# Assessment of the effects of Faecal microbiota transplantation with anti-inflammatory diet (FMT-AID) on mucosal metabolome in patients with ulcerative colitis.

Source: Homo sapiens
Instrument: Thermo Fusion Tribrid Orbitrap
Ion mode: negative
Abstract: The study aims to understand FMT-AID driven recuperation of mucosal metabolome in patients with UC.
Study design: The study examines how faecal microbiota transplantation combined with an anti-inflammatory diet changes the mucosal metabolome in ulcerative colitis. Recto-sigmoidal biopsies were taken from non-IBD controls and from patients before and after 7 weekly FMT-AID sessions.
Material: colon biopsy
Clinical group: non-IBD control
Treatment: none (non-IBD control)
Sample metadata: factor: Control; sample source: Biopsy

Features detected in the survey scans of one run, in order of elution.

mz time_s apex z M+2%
195.8109 777 8.5e3 - -
113.0606 777 7.5e3 - -
293.1760 777 7.4e3 - -
396.8912 777 6.8e3 - -
351.1129 777 6.5e3 - -
325.5371 779 2.2e4 - -
197.8079 779 1.1e4 - -
223.8396 779 9.0e3 - -
91.2349 779 8.2e3 - -
90.7730 779 7.4e3 - -
156.9157 779 7.3e3 - -
147.0661 779 6.6e3 - -
135.9019 781 2.1e4 - -
652.0817 781 9.7e3 - -
362.0509 781 7.3e3 - -
154.9749 783 1.9e4 - -
163.0611 784 7.6e3 - -
90.9932 786 2.6e4 - -
137.8989 786 8.1e3 - -
164.0716 786 6.5e3 - -
91.0131 788 3.5e4 - -
343.8674 788 7.5e3 - -
174.9299 788 6.1e3 - -
183.9132 790 6.3e3 - -
91.0017 793 2.7e4 - -
88.0120 797 9.2e3 - -
299.8414 797 7.5e3 - -
89.0340 799 1.3e4 - -
112.9877 799 8.5e3 - -
90.9938 800 4.4e4 - -
91.0132 800 4.3e4 - -
96.9491 800 1.5e4 - -
91.0046 804 5.5e4 - -
89.0335 804 1.7e4 - -
144.0301 804 6.2e3 - -
145.9416 806 7.7e3 - -
118.0508 806 6.3e3 - -
91.0010 808 3.1e4 - -
89.0254 808 2.5e4 - -
351.1129 808 6.5e3 - -
200.8808 811 7.5e3 - -
576.8642 813 6.0e3 - -
145.9416 819 7.3e3 - -
227.1290 819 5.9e3 - -
174.9604 822 7.0e3 - -
197.0819 822 6.6e3 - -
90.9950 824 2.4e4 - -
154.9750 824 2.3e4 - -
96.9697 826 9.6e4 - -
652.0815 826 6.1e3 - -
91.0133 836 4.7e4 - -
